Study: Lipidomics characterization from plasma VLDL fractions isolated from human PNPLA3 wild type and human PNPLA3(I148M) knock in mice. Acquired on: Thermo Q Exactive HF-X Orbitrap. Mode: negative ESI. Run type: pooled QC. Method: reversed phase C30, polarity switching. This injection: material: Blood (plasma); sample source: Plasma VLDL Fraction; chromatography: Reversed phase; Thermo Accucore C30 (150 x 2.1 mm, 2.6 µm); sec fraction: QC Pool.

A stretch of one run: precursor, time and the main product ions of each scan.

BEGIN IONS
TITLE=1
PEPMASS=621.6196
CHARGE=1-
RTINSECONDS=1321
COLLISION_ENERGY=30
59.013 65
62.009 7
91.021 18
109.010 7
144.076 8
210.798 14
210.809 100
230.047 7
259.132 7
389.812 8
404.887 8
537.470 13
576.790 9
602.189 10
616.476 8
621.620 59
END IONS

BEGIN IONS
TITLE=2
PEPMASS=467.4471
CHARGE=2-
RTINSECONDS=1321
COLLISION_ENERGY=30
69.470 2
82.557 2
87.044 6
108.674 2
113.802 2
210.379 9
210.391 16
285.966 2
302.590 4
302.610 4
395.389 2
421.443 3
423.421 24
437.436 16
442.351 2
445.544 2
467.447 100
594.330 2
END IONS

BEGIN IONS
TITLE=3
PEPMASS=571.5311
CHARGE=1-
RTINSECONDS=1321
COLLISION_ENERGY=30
67.088 86
70.035 66
73.889 70
99.919 70
143.056 78
161.063 73
274.063 74
327.042 87
403.447 100
464.714 76
END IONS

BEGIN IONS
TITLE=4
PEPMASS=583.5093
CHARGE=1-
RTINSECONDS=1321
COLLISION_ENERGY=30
59.081 16
91.021 95
93.000 22
93.017 100
113.951 18
133.068 23
234.172 15
491.482 79
563.522 21
END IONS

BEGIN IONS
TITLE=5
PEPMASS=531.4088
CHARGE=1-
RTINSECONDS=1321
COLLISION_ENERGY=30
140.930 100
235.889 83
274.104 80
328.797 99
435.752 84
END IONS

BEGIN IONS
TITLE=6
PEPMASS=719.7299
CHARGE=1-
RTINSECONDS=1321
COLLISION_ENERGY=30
59.013 100
59.026 19
61.056 21
61.987 38
68.059 19
112.985 28
115.109 19
128.009 22
144.883 21
184.094 20
196.958 20
382.297 21
476.867 24
572.694 22
675.700 28
719.729 50
END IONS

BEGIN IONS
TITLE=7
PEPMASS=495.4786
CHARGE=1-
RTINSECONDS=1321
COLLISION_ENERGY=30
53.931 4
55.053 5
59.013 75
87.044 6
91.021 6
220.165 4
258.167 4
289.196 4
362.111 4
449.475 8
451.452 32
465.467 30
495.478 100
END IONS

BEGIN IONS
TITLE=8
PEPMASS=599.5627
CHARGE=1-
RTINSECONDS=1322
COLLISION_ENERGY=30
91.021 11
163.985 5
177.159 5
210.238 13
210.247 100
222.982 5
353.830 6
364.187 6
401.358 6
END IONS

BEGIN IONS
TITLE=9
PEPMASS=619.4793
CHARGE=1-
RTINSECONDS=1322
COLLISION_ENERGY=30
69.000 71
138.870 69
139.138 79
150.988 83
213.777 73
237.815 91
264.147 72
277.301 72
335.338 100
380.901 74
422.334 76
517.890 74
END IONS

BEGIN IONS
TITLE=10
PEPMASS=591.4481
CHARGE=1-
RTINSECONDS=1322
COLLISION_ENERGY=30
80.931 43
87.116 47
329.090 52
349.977 49
523.511 100
END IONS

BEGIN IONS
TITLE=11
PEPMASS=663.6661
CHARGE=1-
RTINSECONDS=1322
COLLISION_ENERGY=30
59.013 83
76.874 22
91.021 29
112.984 19
164.830 20
166.086 19
225.815 19
256.251 17
633.658 38
647.811 24
663.667 100
END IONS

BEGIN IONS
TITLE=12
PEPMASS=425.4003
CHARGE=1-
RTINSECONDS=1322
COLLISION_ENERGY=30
59.013 100
72.887 4
163.929 5
184.050 4
241.043 4
316.752 5
379.396 11
395.390 26
397.994 5
425.400 95
END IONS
